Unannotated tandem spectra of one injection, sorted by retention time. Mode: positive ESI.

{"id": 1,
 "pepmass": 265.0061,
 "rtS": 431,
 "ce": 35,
 "peakList": [[220.928, 4.3], [247.017, 3.7], [249.064, 100.0], [250.100, 4.5]]}

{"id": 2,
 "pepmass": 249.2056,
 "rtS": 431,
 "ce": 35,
 "peakList": [[101.067, 6.4], [115.061, 33.4], [117.043, 12.8], [173.030, 100.0], [175.087, 7.7], [205.122, 4.0], [231.082, 5.0]]}

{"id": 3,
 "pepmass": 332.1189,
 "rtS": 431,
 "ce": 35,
 "peakList": [[271.980, 7.5], [285.775, 10.5], [287.985, 4.7], [290.006, 10.9], [290.926, 100.0], [300.103, 6.6], [308.771, 12.9], [313.352, 8.7], [314.080, 5.4], [316.256, 9.5]]}

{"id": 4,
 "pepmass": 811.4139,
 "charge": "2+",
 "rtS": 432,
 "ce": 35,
 "peakList": [[665.808, 13.6], [680.108, 80.9], [680.978, 14.8], [722.657, 19.1], [736.377, 100.0], [737.034, 81.7], [788.114, 29.8], [793.555, 13.2], [1164.541, 26.3], [1165.510, 16.1]]}

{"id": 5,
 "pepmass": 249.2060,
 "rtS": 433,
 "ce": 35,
 "peakList": [[101.018, 5.2], [115.028, 35.2], [117.055, 10.9], [173.108, 100.0], [175.068, 6.6], [205.052, 5.9], [230.980, 6.1]]}

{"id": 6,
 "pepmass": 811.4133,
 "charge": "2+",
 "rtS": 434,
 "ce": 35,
 "peakList": [[666.096, 14.1], [679.784, 26.6], [680.506, 27.9], [736.597, 100.0], [737.596, 19.2], [787.841, 11.8], [788.570, 11.2], [1164.571, 17.7], [1165.556, 8.6], [1221.587, 7.2]]}

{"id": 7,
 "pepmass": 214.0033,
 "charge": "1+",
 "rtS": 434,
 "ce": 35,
 "peakList": [[172.917, 100.0]]}

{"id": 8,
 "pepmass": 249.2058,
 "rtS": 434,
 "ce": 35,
 "peakList": [[115.029, 36.7], [117.091, 14.9], [173.175, 100.0], [175.041, 9.0], [205.087, 5.1], [230.985, 6.3]]}

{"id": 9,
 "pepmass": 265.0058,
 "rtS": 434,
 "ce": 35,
 "peakList": [[247.017, 3.7], [248.978, 100.0], [250.103, 4.4]]}

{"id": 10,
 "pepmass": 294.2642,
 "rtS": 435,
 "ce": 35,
 "peakList": [[249.061, 100.0], [251.060, 3.2], [252.757, 9.2], [265.847, 3.1], [279.050, 5.3]]}

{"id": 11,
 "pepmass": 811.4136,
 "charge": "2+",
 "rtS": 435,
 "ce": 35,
 "peakList": [[679.823, 28.8], [680.521, 32.6], [723.090, 7.6], [736.608, 100.0], [737.488, 18.2], [787.824, 9.2], [788.552, 14.6], [1065.504, 8.3], [1164.543, 15.7], [1165.522, 10.9]]}

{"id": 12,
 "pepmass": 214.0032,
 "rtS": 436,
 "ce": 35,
 "peakList": [[102.074, 19.1], [158.158, 5.5], [169.933, 3.6], [172.981, 100.0], [190.841, 4.0], [196.157, 4.5], [198.089, 5.2], [206.037, 11.9], [206.812, 3.3]]}

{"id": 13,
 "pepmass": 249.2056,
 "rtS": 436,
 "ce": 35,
 "peakList": [[101.077, 5.2], [117.090, 10.6], [173.006, 100.0], [205.081, 3.0], [231.119, 4.6]]}

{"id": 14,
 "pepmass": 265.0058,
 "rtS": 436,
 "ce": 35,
 "peakList": [[247.269, 3.8], [249.029, 100.0], [250.062, 4.1]]}

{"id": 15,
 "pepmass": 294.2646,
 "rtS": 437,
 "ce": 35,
 "peakList": [[173.132, 3.3], [249.086, 100.0], [251.130, 4.1], [252.983, 5.1]]}

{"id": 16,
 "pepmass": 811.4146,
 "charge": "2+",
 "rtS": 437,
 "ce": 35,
 "peakList": [[666.107, 13.1], [680.047, 47.3], [722.642, 11.4], [736.563, 100.0], [737.508, 19.5], [787.867, 10.2], [788.612, 12.0], [801.771, 8.4], [1164.531, 16.1], [1165.571, 9.7]]}

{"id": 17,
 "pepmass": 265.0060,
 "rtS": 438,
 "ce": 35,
 "peakList": [[247.168, 5.2], [248.996, 100.0], [249.957, 5.2]]}

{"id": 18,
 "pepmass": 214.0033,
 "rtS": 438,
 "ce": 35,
 "peakList": [[172.991, 100.0]]}

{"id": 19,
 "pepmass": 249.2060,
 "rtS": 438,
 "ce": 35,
 "peakList": [[101.093, 6.6], [115.009, 31.8], [117.092, 12.4], [173.020, 100.0], [175.090, 6.4], [205.137, 4.1], [230.910, 6.4]]}

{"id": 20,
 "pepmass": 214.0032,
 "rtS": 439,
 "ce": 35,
 "peakList": [[102.056, 9.0], [172.926, 100.0], [206.185, 6.1]]}

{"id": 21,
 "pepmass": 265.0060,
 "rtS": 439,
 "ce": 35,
 "peakList": [[246.868, 3.4], [249.034, 100.0]]}

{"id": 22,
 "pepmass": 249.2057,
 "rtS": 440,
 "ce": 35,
 "peakList": [[101.089, 3.9], [115.024, 34.1], [117.066, 14.1], [173.015, 100.0], [174.965, 6.8], [205.115, 4.2], [230.949, 6.5]]}

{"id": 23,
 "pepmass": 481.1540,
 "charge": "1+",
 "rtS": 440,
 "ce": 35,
 "peakList": [[318.913, 4.6], [434.779, 10.3], [436.010, 8.5], [437.935, 4.0], [439.939, 100.0], [457.506, 11.1], [459.928, 3.9], [462.444, 6.2], [463.673, 8.4], [466.073, 3.6]]}

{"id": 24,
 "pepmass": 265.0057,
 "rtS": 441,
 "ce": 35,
 "peakList": [[247.016, 4.2], [249.019, 100.0], [250.053, 4.9]]}

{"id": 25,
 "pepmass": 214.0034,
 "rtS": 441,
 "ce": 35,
 "peakList": [[102.077, 4.9], [172.922, 100.0]]}

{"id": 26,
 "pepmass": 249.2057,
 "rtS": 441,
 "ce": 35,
 "peakList": [[115.081, 35.5], [117.108, 12.5], [173.034, 100.0], [175.085, 7.3], [205.034, 4.2], [231.133, 5.9]]}

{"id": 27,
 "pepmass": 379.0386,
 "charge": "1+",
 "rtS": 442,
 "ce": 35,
 "peakList": [[309.957, 34.8], [310.974, 100.0]]}

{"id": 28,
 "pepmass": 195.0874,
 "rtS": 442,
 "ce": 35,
 "peakList": [[138.048, 100.0], [154.044, 3.5], [177.010, 6.6]]}

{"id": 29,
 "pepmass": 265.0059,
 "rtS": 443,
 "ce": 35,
 "peakList": [[247.073, 6.4], [249.022, 100.0], [250.079, 3.9]]}

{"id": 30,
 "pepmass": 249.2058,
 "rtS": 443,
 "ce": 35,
 "peakList": [[115.065, 32.0], [117.067, 12.8], [173.110, 100.0], [174.944, 4.8], [205.001, 4.7], [231.041, 7.6]]}

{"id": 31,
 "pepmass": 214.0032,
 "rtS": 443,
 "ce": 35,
 "peakList": [[102.086, 4.5], [172.970, 100.0], [206.183, 3.3]]}

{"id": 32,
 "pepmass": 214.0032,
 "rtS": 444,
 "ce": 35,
 "peakList": [[102.047, 34.4], [157.138, 4.2], [158.144, 8.5], [167.957, 3.1], [170.048, 3.2], [172.949, 100.0], [196.163, 6.3], [198.080, 5.0], [206.193, 17.6], [207.242, 3.1]]}

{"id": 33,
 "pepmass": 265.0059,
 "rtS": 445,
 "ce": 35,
 "peakList": [[247.185, 3.6], [248.986, 100.0], [250.044, 5.1]]}

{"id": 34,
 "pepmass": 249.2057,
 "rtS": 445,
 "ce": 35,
 "peakList": [[100.962, 6.4], [114.980, 32.3], [117.126, 14.4], [173.055, 100.0], [175.069, 7.4], [205.015, 5.0], [231.143, 4.8]]}

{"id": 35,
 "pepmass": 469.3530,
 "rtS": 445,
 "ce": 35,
 "peakList": [[354.213, 9.9], [423.000, 34.9], [424.142, 45.1], [425.040, 10.3], [436.500, 12.9], [442.360, 10.2], [451.059, 18.6], [452.969, 64.8], [453.900, 100.0], [454.937, 30.2]]}

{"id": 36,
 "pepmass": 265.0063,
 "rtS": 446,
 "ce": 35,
 "peakList": [[247.001, 5.0], [249.033, 100.0], [250.024, 5.2]]}

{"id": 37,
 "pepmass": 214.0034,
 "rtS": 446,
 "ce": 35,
 "peakList": [[102.117, 26.5], [153.984, 3.1], [157.942, 5.6], [170.012, 5.3], [172.994, 100.0], [195.167, 5.7], [196.237, 4.4], [206.138, 23.4]]}

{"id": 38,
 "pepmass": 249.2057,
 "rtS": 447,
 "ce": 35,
 "peakList": [[101.096, 7.6], [115.028, 32.0], [117.095, 13.5], [173.017, 100.0], [175.000, 9.9], [205.061, 4.2], [231.050, 8.0]]}

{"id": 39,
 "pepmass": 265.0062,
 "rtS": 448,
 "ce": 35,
 "peakList": [[221.028, 3.0], [247.142, 8.1], [248.988, 100.0], [249.929, 6.2]]}

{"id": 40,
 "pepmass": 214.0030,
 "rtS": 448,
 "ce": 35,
 "peakList": [[102.070, 23.1], [135.119, 4.1], [158.029, 16.2], [170.160, 9.3], [171.070, 6.2], [173.059, 100.0], [195.085, 3.1], [196.228, 11.5], [205.023, 4.2], [205.952, 18.5]]}

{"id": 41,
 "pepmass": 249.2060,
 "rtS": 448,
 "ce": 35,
 "peakList": [[100.964, 6.7], [115.014, 36.0], [117.094, 12.0], [173.040, 100.0], [175.093, 11.1], [205.107, 8.0], [231.078, 7.9]]}

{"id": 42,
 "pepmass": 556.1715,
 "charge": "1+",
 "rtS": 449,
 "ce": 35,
 "peakList": [[371.037, 100.0], [371.885, 51.9], [373.026, 75.7], [401.901, 26.0], [521.099, 19.3], [529.871, 33.0], [537.450, 23.7], [538.207, 45.6], [539.162, 23.2], [543.034, 21.1]]}

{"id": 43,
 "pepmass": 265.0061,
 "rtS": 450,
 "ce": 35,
 "peakList": [[221.065, 3.1], [247.261, 4.3], [248.969, 100.0], [249.988, 6.7]]}

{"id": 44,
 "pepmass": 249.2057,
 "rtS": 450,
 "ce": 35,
 "peakList": [[115.062, 32.3], [173.012, 100.0], [175.050, 7.5], [204.972, 5.9], [231.054, 8.5]]}

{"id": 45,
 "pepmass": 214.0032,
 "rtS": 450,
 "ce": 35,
 "peakList": [[102.039, 11.2], [172.933, 100.0], [196.135, 3.1]]}

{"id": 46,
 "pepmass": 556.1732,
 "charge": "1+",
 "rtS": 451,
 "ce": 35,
 "peakList": [[355.080, 15.5], [357.307, 15.7], [371.014, 58.3], [372.916, 100.0], [509.902, 47.3], [520.849, 43.3], [527.344, 16.4], [537.413, 21.5], [538.318, 40.7], [539.811, 16.8]]}

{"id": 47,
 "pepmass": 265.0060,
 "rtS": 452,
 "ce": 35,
 "peakList": [[221.070, 4.1], [247.010, 8.1], [249.027, 100.0], [249.999, 8.0]]}

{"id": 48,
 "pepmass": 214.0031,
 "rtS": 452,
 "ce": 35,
 "peakList": [[102.011, 25.9], [120.997, 3.8], [157.998, 7.8], [170.065, 4.2], [172.935, 100.0], [190.807, 3.7], [206.183, 16.2]]}

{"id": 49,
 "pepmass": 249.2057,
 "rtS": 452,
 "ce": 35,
 "peakList": [[86.092, 4.8], [101.044, 5.9], [117.066, 12.4], [173.111, 100.0], [175.089, 7.6], [205.153, 8.2], [207.985, 3.6], [231.058, 7.2]]}

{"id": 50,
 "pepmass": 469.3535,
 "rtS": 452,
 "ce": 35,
 "peakList": [[396.381, 12.4], [400.039, 12.9], [422.988, 21.4], [423.978, 27.6], [436.887, 10.1], [442.011, 22.3], [450.946, 28.7], [453.004, 79.7], [453.976, 100.0], [455.056, 37.4]]}

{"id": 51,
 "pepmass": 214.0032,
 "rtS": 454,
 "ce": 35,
 "peakList": [[102.046, 39.6], [158.143, 6.4], [168.120, 4.4], [170.022, 5.3], [170.973, 5.1], [172.955, 100.0], [177.146, 4.7], [195.136, 8.3], [196.202, 12.7], [206.213, 32.7]]}

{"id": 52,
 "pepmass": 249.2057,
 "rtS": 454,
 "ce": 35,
 "peakList": [[101.056, 6.6], [115.016, 33.0], [117.021, 10.6], [173.077, 100.0], [174.965, 5.5], [204.940, 7.0], [208.097, 3.6], [221.024, 3.4], [230.928, 8.3]]}

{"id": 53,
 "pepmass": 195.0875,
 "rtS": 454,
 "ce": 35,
 "peakList": [[107.057, 5.4], [110.134, 10.0], [133.056, 22.5], [150.994, 9.6], [153.974, 37.7], [163.122, 20.1], [177.126, 100.0]]}

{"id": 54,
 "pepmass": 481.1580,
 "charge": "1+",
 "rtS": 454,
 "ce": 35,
 "peakList": [[318.846, 8.0], [371.953, 6.0], [434.793, 9.5], [435.876, 11.1], [439.849, 100.0], [445.918, 8.7], [457.363, 19.6], [462.929, 9.0], [464.010, 7.2], [465.883, 5.9]]}

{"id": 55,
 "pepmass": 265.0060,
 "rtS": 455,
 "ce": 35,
 "peakList": [[220.972, 3.9], [247.091, 6.1], [249.020, 100.0], [250.081, 5.8], [251.024, 3.1]]}

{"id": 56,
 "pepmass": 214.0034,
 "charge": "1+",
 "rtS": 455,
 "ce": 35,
 "peakList": [[102.117, 10.1], [157.997, 4.0], [172.953, 100.0], [195.247, 3.4], [206.069, 3.7]]}

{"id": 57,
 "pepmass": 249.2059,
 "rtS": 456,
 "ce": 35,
 "peakList": [[101.046, 6.3], [115.044, 34.0], [117.093, 11.7], [173.035, 100.0], [175.048, 8.4], [205.049, 4.9], [230.954, 6.0]]}

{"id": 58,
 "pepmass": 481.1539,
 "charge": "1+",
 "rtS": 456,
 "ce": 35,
 "peakList": [[406.979, 3.6], [434.719, 13.1], [435.668, 7.9], [439.901, 100.0], [445.998, 4.5], [452.775, 5.5], [457.242, 10.6], [463.034, 18.5], [463.959, 6.7], [466.050, 4.2]]}

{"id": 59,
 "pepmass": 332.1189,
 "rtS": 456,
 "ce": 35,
 "peakList": [[268.266, 10.1], [283.972, 13.3], [286.018, 12.1], [287.994, 12.9], [288.891, 9.4], [289.926, 8.9], [290.928, 100.0], [303.984, 15.3], [314.046, 32.0], [322.800, 14.4]]}

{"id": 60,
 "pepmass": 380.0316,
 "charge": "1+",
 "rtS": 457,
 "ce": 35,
 "peakList": [[311.962, 100.0]]}

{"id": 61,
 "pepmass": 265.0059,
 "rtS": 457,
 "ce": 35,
 "peakList": [[221.071, 3.3], [247.069, 6.2], [248.977, 100.0], [250.045, 4.1]]}

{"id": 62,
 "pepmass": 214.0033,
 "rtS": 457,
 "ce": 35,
 "peakList": [[102.018, 20.9], [169.962, 3.1], [173.009, 100.0], [196.195, 4.4], [198.127, 3.1], [206.108, 12.2]]}

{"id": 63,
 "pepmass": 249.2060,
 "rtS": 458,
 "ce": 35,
 "peakList": [[101.046, 15.2], [115.052, 100.0], [117.096, 33.6], [174.988, 20.8], [192.955, 6.5], [203.086, 6.3], [205.008, 24.8], [208.095, 13.0], [220.919, 14.3], [231.106, 27.2]]}

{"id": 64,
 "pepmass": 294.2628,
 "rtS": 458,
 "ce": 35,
 "peakList": [[249.001, 100.0], [251.117, 7.5], [252.918, 7.9], [275.977, 6.7], [278.005, 3.2], [278.965, 9.1]]}

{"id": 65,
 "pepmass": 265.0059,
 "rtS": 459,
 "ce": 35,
 "peakList": [[221.056, 3.2], [223.999, 3.3], [232.847, 8.1], [247.039, 10.3], [249.011, 100.0], [250.041, 4.1]]}

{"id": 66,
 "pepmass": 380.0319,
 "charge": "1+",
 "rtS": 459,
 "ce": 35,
 "peakList": [[311.919, 100.0]]}

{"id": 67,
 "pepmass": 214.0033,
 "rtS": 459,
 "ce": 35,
 "peakList": [[95.125, 7.7], [101.984, 53.8], [151.961, 10.1], [158.072, 19.0], [169.956, 9.2], [171.809, 9.0], [172.901, 100.0], [193.231, 9.8], [196.222, 9.7], [206.125, 38.2]]}

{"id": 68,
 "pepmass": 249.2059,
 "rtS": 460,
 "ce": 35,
 "peakList": [[101.036, 6.5], [115.150, 30.6], [117.066, 11.8], [172.987, 100.0], [175.043, 7.5], [205.068, 6.1], [230.982, 7.5]]}

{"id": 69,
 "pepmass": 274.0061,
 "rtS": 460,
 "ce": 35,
 "peakList": [[149.172, 38.5], [163.164, 24.6], [203.226, 22.5], [217.170, 37.1], [230.014, 32.6], [232.940, 39.6], [245.845, 28.6], [246.748, 23.6], [255.188, 100.0], [256.177, 32.1]]}

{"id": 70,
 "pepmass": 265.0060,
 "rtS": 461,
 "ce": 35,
 "peakList": [[233.167, 4.2], [247.032, 7.7], [249.024, 100.0], [250.010, 4.1]]}

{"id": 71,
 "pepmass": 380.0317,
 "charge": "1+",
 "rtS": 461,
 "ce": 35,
 "peakList": [[311.919, 100.0]]}

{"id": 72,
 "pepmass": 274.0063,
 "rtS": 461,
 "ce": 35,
 "peakList": [[149.108, 26.8], [203.252, 29.4], [217.208, 44.5], [230.136, 28.3], [230.785, 21.5], [233.033, 28.8], [253.854, 18.5], [255.288, 100.0], [256.227, 49.6], [258.151, 26.2]]}

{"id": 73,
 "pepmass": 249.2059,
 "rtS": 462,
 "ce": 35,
 "peakList": [[101.079, 7.3], [115.093, 28.2], [116.978, 15.3], [173.033, 100.0], [175.082, 8.4], [205.048, 6.2], [231.136, 6.3]]}

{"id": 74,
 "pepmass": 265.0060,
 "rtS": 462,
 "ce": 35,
 "peakList": [[221.019, 3.2], [236.966, 4.1], [247.104, 8.1], [249.009, 100.0], [250.054, 6.7]]}

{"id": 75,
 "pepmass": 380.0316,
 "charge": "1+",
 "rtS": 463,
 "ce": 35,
 "peakList": [[311.914, 100.0]]}

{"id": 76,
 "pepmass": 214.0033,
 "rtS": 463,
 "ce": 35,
 "peakList": [[102.045, 73.6], [158.125, 20.0], [170.010, 23.5], [173.113, 100.0], [186.107, 6.6], [192.902, 8.1], [196.091, 22.2], [198.067, 18.2], [206.259, 53.6], [207.154, 7.8]]}

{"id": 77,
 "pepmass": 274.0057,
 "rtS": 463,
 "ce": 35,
 "peakList": [[149.169, 24.5], [201.113, 18.5], [203.099, 20.2], [229.804, 19.6], [230.930, 34.1], [232.969, 45.1], [246.129, 23.2], [246.920, 18.5], [255.212, 100.0], [256.084, 45.0]]}

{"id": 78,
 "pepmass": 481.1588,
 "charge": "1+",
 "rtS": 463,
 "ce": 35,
 "peakList": [[434.855, 19.0], [435.801, 21.0], [436.869, 5.5], [439.917, 100.0], [445.955, 8.7], [453.445, 8.4], [457.352, 16.0], [462.461, 9.0], [463.403, 15.5], [465.838, 5.0]]}

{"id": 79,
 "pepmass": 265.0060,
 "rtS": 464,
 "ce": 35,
 "peakList": [[219.115, 4.4], [221.001, 3.1], [223.884, 3.1], [232.877, 12.2], [236.857, 4.3], [246.974, 15.5], [249.001, 100.0], [250.061, 7.2]]}

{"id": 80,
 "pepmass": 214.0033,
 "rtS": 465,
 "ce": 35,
 "peakList": [[102.024, 11.5], [173.033, 100.0]]}

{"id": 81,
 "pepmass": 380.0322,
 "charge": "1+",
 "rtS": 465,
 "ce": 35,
 "peakList": [[311.917, 100.0]]}

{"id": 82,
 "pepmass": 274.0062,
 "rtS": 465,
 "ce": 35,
 "peakList": [[149.112, 29.9], [217.230, 61.0], [229.914, 60.9], [230.955, 48.9], [232.951, 54.8], [245.810, 55.7], [246.722, 57.5], [250.894, 39.9], [255.188, 96.5], [256.055, 100.0]]}

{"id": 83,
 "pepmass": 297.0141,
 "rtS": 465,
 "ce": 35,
 "peakList": [[223.078, 4.3], [251.113, 7.8], [256.028, 7.3], [278.903, 4.3], [281.007, 100.0], [287.816, 9.7], [288.767, 3.3]]}

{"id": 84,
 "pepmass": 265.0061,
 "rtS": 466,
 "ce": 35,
 "peakList": [[219.042, 3.4], [220.985, 3.4], [224.098, 3.0], [232.905, 12.9], [246.979, 9.8], [248.972, 100.0], [250.025, 5.8]]}

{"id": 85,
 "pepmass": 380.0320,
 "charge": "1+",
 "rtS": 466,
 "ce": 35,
 "peakList": [[311.916, 100.0]]}

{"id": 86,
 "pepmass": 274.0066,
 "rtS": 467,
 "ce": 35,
 "peakList": [[149.174, 32.3], [217.173, 47.0], [227.856, 31.6], [230.228, 34.1], [230.999, 47.4], [232.932, 62.8], [245.938, 33.1], [246.857, 38.3], [255.227, 100.0], [255.972, 43.1]]}

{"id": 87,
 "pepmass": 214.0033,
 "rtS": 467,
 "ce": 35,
 "peakList": [[102.103, 46.7], [158.007, 17.5], [170.042, 11.1], [172.988, 100.0], [186.118, 4.5], [195.250, 7.3], [196.116, 9.0], [205.970, 9.2]]}

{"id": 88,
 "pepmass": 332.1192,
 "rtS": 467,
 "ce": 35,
 "peakList": [[258.007, 14.6], [287.929, 22.7], [289.070, 8.4], [290.322, 20.0], [290.994, 100.0], [303.949, 11.3], [308.887, 19.6], [313.982, 36.7], [316.909, 34.6], [318.086, 14.6]]}

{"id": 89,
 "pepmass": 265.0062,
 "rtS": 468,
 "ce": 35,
 "peakList": [[218.897, 3.1], [247.155, 7.3], [249.021, 100.0], [249.974, 5.2], [251.013, 3.0]]}

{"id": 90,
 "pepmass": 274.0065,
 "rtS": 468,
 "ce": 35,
 "peakList": [[177.065, 27.2], [217.233, 39.6], [229.997, 48.7], [230.921, 35.9], [232.273, 29.0], [233.044, 60.7], [246.027, 40.8], [246.960, 23.0], [255.172, 100.0], [256.154, 77.8]]}

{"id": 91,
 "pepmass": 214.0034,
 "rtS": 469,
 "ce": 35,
 "peakList": [[102.048, 100.0], [152.003, 20.6], [158.120, 11.4], [170.064, 24.3], [173.034, 66.0], [195.178, 16.3], [196.239, 15.0], [197.124, 15.8], [198.148, 17.4], [206.079, 92.7]]}

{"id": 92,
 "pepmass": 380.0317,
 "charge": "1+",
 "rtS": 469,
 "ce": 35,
 "peakList": [[311.945, 100.0]]}

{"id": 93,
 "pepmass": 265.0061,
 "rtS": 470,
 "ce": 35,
 "peakList": [[221.092, 4.2], [236.847, 4.6], [247.116, 6.4], [248.950, 100.0], [249.961, 6.5]]}

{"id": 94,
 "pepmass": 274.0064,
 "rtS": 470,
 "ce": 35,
 "peakList": [[149.042, 17.6], [229.975, 40.6], [231.079, 62.0], [232.845, 100.0], [245.875, 70.0], [246.858, 44.5], [247.816, 22.4], [256.208, 53.1], [258.995, 24.9], [261.908, 22.0]]}

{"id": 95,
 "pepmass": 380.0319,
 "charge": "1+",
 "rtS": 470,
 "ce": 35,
 "peakList": [[310.068, 5.1], [311.224, 22.4], [312.006, 100.0]]}

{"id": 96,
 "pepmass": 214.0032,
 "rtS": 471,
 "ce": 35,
 "peakList": [[102.098, 100.0], [158.147, 28.7], [170.001, 13.2], [171.041, 7.4], [172.834, 81.0], [192.105, 6.5], [193.204, 7.1], [198.101, 19.3], [199.031, 13.5], [205.967, 63.9]]}

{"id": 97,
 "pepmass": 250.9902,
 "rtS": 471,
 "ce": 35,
 "peakList": [[174.160, 3.4], [179.992, 4.3], [207.044, 6.6], [208.989, 7.5], [209.957, 3.5], [222.893, 11.0], [233.009, 41.4], [234.930, 100.0], [242.963, 10.9], [250.989, 5.5]]}

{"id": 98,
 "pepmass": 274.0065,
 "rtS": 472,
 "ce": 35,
 "peakList": [[199.213, 34.6], [217.267, 45.2], [230.029, 49.9], [231.051, 50.8], [233.194, 45.9], [246.243, 60.4], [247.056, 58.2], [248.080, 20.1], [255.216, 100.0], [255.993, 46.9]]}

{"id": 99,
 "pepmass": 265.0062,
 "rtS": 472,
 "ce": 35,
 "peakList": [[221.009, 4.0], [233.051, 3.4], [236.822, 3.3], [247.025, 13.5], [249.032, 100.0], [250.129, 6.4]]}

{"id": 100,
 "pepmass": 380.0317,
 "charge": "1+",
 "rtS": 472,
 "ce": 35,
 "peakList": [[311.166, 9.8], [312.004, 100.0]]}

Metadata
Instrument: LTQ-FT (Thermo Fisher Scientific)
Run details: blank or medium control
Study: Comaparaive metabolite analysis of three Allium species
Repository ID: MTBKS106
